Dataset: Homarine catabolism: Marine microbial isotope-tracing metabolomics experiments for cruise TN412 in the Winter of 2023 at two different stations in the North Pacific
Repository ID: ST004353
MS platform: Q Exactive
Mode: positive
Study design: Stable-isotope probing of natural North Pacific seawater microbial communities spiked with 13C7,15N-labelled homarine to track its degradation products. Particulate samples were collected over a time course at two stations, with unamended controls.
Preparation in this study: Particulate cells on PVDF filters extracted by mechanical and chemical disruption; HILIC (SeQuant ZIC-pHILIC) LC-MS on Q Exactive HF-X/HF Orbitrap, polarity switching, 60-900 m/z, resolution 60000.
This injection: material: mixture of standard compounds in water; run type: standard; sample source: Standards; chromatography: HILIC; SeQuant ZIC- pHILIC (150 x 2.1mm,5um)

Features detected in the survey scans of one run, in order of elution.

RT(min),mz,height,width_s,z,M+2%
13.06,144.102,3.7e4,45,-,-
13.06,244.004,3.6e4,6,-,-
13.06,69.045,3.4e4,12,-,-
13.06,385.034,2.7e4,6,-,-
13.07,307.026,5.6e4,19,1,-
13.07,406.008,2.9e4,9,-,-
13.09,114.559,2.7e4,52,-,-
13.10,283.009,4.0e4,12,-,-
13.10,282.013,3.6e4,13,-,-
13.10,224.020,3.2e4,17,-,-
13.10,440.053,2.7e4,10,-,-
13.12,272.970,9.6e4,21,-,-
13.12,322.026,8.9e4,13,-,-
13.12,91.030,4.7e4,40,-,-
13.12,541.020,4.4e4,7,1,-
13.12,421.007,4.3e4,13,-,-
13.12,378.059,3.7e4,8,-,-
13.12,482.996,3.2e4,12,-,-
13.12,436.985,3.0e4,10,-,-
13.12,382.130,2.8e4,13,-,-
13.13,72.081,9.8e4,139,-,-
13.13,184.027,7.8e4,12,-,-
13.13,95.050,7.0e4,8,-,-
13.13,112.062,5.4e4,14,-,-
13.13,260.032,4.0e4,10,-,-
13.13,261.028,3.8e4,11,-,-
13.13,136.024,2.7e4,13,-,-
13.15,281.012,2.3e5,13,-,-
13.15,162.998,1.2e5,12,-,-
13.15,539.036,6.7e4,9,1,-
13.15,154.035,4.0e4,10,-,-
13.15,563.003,3.2e4,9,-,-
13.15,352.092,2.7e4,13,-,-
13.16,275.007,2.2e5,9,-,-
13.16,241.067,1.6e5,12,1,16
13.16,316.034,1.1e5,10,-,-
13.16,81.045,7.5e4,139,-,-
13.16,363.052,7.4e4,12,-,-
13.16,179.067,7.0e4,12,-,-
13.16,393.034,5.4e4,7,-,-
13.16,202.038,5.2e4,12,-,-
13.16,264.083,4.5e4,4,-,-
13.16,206.047,4.1e4,8,-,-
13.16,562.005,4.1e4,9,-,-
13.16,695.997,3.1e4,7,-,-
13.16,218.077,2.7e4,12,-,-
13.16,343.000,2.6e4,10,-,-
13.16,152.002,2.6e4,6,-,-
13.18,415.003,2.2e5,10,1,18
13.18,239.034,2.2e5,12,1,-
13.18,377.056,1.6e5,9,-,-
13.18,277.040,1.2e5,10,1,20
13.18,539.021,1.1e5,5,1,-
13.18,554.997,9.8e4,9,1,33
13.18,299.022,8.0e4,10,-,-
13.18,246.073,7.8e4,10,-,-
13.18,95.024,7.3e4,160,-,-
13.18,216.018,6.2e4,11,-,-
13.18,60.058,5.9e4,22,-,-
13.18,296.989,5.4e4,12,-,-
13.18,193.028,4.4e4,14,-,-
13.18,338.015,4.1e4,13,-,-
13.18,207.043,3.8e4,11,-,-
13.18,193.134,3.5e4,22,-,-
13.18,354.099,3.4e4,19,-,-
13.18,576.981,3.3e4,10,-,-
13.18,218.051,2.8e4,12,-,-
13.18,348.001,2.6e4,6,-,-
13.20,94.546,7.9e4,19,-,-
13.20,421.021,6.4e4,11,-,-
13.20,430.981,4.4e4,6,-,-
13.20,340.037,3.8e4,13,-,-
13.20,679.018,3.4e4,8,1,-
13.20,270.148,2.9e4,14,-,-
13.20,89.035,2.6e4,41,-,-
13.20,383.218,2.5e4,49,-,-
13.21,85.077,9.4e4,11,-,-
13.21,561.003,4.6e4,10,-,-
13.21,694.996,3.7e4,9,-,-
13.21,323.027,3.7e4,12,-,-
13.21,211.038,2.9e4,9,-,-
13.21,324.024,2.5e4,13,-,-
13.23,384.026,6.7e4,14,-,-
13.24,113.109,9.2e4,16,-,-
13.24,338.003,6.0e4,14,1,-
13.26,94.546,8.6e4,12,-,-
13.26,210.123,7.1e4,24,-,-
13.27,222.022,2.0e5,19,1,-
13.27,60.064,1.9e5,36,-,-
13.27,263.036,1.7e5,19,1,27
13.27,112.051,3.5e4,8,-,-
13.27,328.000,2.5e4,16,-,-
13.29,279.014,8.1e4,19,-,-
13.29,95.050,7.5e4,18,-,-
13.29,262.002,4.4e4,8,-,-
13.29,244.004,4.4e4,5,-,-
13.29,321.027,2.9e4,6,-,-
13.31,216.095,3.2e4,32,-,-
13.35,127.073,7.4e4,87,-,-
13.37,251.051,1.4e5,8,1,15
